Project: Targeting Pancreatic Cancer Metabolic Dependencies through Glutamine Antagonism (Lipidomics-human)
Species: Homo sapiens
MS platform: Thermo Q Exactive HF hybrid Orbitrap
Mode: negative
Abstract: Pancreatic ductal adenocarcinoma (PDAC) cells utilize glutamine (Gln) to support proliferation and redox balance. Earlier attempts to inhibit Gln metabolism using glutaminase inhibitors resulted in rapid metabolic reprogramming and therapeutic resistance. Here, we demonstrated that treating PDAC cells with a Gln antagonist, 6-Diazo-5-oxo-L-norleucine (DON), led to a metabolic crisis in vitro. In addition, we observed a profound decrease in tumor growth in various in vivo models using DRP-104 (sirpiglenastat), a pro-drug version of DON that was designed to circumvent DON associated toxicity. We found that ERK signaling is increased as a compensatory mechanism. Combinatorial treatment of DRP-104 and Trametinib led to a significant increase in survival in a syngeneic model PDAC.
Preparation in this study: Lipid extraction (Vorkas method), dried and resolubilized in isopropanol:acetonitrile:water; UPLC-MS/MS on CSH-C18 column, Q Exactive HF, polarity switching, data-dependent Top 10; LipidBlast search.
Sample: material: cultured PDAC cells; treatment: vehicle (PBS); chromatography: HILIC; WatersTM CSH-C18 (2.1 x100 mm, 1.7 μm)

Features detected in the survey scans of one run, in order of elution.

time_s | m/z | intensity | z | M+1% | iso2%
301 | 94.996 | 3.8e4 | - | - | -
302 | 170.996 | 2.8e4 | - | - | -
303 | 120.055 | 8.0e4 | - | - | -
303 | 171.067 | 6.9e4 | - | - | -
303 | 177.077 | 2.6e4 | - | - | -
303 | 167.057 | 1.9e4 | - | - | -
305 | 108.038 | 1.9e4 | - | - | -
306 | 106.060 | 6.1e4 | - | - | -
306 | 188.938 | 3.1e4 | - | - | -
306 | 107.055 | 2.8e4 | - | - | -
306 | 108.019 | 2.6e4 | - | - | -
306 | 198.078 | 1.9e4 | - | - | -
308 | 228.931 | 3.6e4 | 1 | 14 | -
308 | 137.034 | 3.4e4 | - | - | -
308 | 121.463 | 3.2e4 | - | - | -
308 | 77.762 | 2.1e4 | - | - | -
308 | 121.485 | 1.9e4 | - | - | -
308 | 128.034 | 1.9e4 | - | - | -
309 | 150.055 | 4.4e4 | - | - | -
309 | 91.036 | 1.9e4 | - | - | -
310 | 114.935 | 5.7e4 | - | - | -
310 | 82.029 | 2.5e4 | - | - | -
312 | 150.055 | 4.3e4 | - | - | -
312 | 162.959 | 2.8e4 | - | - | -
313 | 94.963 | 4.2e4 | - | - | -
313 | 125.899 | 2.9e4 | - | - | -
314 | 106.020 | 6.1e4 | - | - | -
316 | 191.082 | 6.2e4 | 1 | 8 | -
316 | 106.059 | 4.4e4 | - | - | -
316 | 170.996 | 3.4e4 | - | - | -
319 | 121.461 | 2.5e4 | - | - | -
319 | 77.761 | 2.0e4 | - | - | -
320 | 156.942 | 9.8e4 | - | - | -
320 | 77.762 | 2.0e4 | - | - | -
321 | 121.463 | 3.0e4 | - | - | -
321 | 77.739 | 2.2e4 | - | - | -
321 | 108.039 | 1.9e4 | - | - | -
323 | 125.899 | 4.3e4 | - | - | -
325 | 114.935 | 6.3e4 | - | - | -
325 | 106.059 | 4.4e4 | - | - | -
325 | 94.996 | 4.3e4 | - | - | -
325 | 107.933 | 3.3e4 | - | - | -
327 | 204.066 | 7.8e4 | 1 | 9 | -
327 | 206.009 | 3.3e4 | - | - | -
327 | 157.122 | 3.2e4 | - | - | -
328 | 355.024 | 5.9e4 | - | - | -
328 | 136.050 | 5.2e4 | - | - | -
328 | 167.017 | 3.1e4 | - | - | -
329 | 250.994 | 7.1e4 | - | - | -
329 | 94.962 | 4.7e4 | - | - | -
329 | 339.982 | 3.9e4 | - | - | -
329 | 77.762 | 3.2e4 | - | - | -
329 | 198.954 | 2.8e4 | - | - | -
329 | 121.508 | 2.1e4 | - | - | -
329 | 121.441 | 1.9e4 | - | - | -
331 | 252.087 | 9.5e4 | - | - | -
331 | 79.956 | 5.5e4 | - | - | -
331 | 100.984 | 4.1e4 | - | - | -
331 | 485.934 | 1.9e4 | - | - | -
332 | 148.050 | 3.8e4 | - | - | -
332 | 79.956 | 3.3e4 | - | - | -
332 | 125.899 | 3.1e4 | - | - | -
332 | 124.051 | 3.0e4 | - | - | -
332 | 172.062 | 3.0e4 | - | - | -
332 | 77.761 | 2.1e4 | - | - | -
333 | 110.035 | 4.1e4 | - | - | -
333 | 175.061 | 2.6e4 | - | - | -
333 | 122.035 | 2.4e4 | - | - | -
335 | 130.040 | 7.2e4 | - | - | -
335 | 106.020 | 6.0e4 | - | - | -
335 | 159.066 | 5.2e4 | - | - | -
335 | 186.078 | 4.7e4 | 1 | 9 | -
335 | 157.051 | 4.7e4 | - | - | -
335 | 122.034 | 4.0e4 | - | - | -
335 | 121.463 | 3.7e4 | - | - | -
335 | 121.506 | 3.6e4 | - | - | -
335 | 150.066 | 3.3e4 | - | - | -
335 | 107.015 | 2.9e4 | - | - | -
335 | 198.077 | 2.8e4 | - | - | -
335 | 77.739 | 2.7e4 | - | - | -
335 | 177.077 | 2.4e4 | - | - | -
335 | 175.062 | 2.2e4 | - | - | -
335 | 80.011 | 2.2e4 | - | - | -
335 | 77.728 | 2.1e4 | - | - | -
336 | 106.060 | 5.8e4 | - | - | -
336 | 94.996 | 4.6e4 | - | - | -
336 | 121.507 | 3.7e4 | - | - | -
336 | 148.051 | 3.4e4 | - | - | -
336 | 150.067 | 3.3e4 | - | - | -
336 | 107.055 | 2.7e4 | - | - | -
336 | 108.019 | 2.6e4 | - | - | -
336 | 121.485 | 2.2e4 | - | - | -
336 | 108.038 | 2.0e4 | - | - | -
337 | 111.019 | 3.4e4 | - | - | -
337 | 121.462 | 3.0e4 | - | - | -
339 | 162.959 | 3.5e4 | - | - | -
339 | 77.762 | 2.3e4 | - | - | -
339 | 77.740 | 2.3e4 | - | - | -
339 | 119.942 | 2.0e4 | - | - | -
340 | 112.984 | 1.0e5 | - | - | -
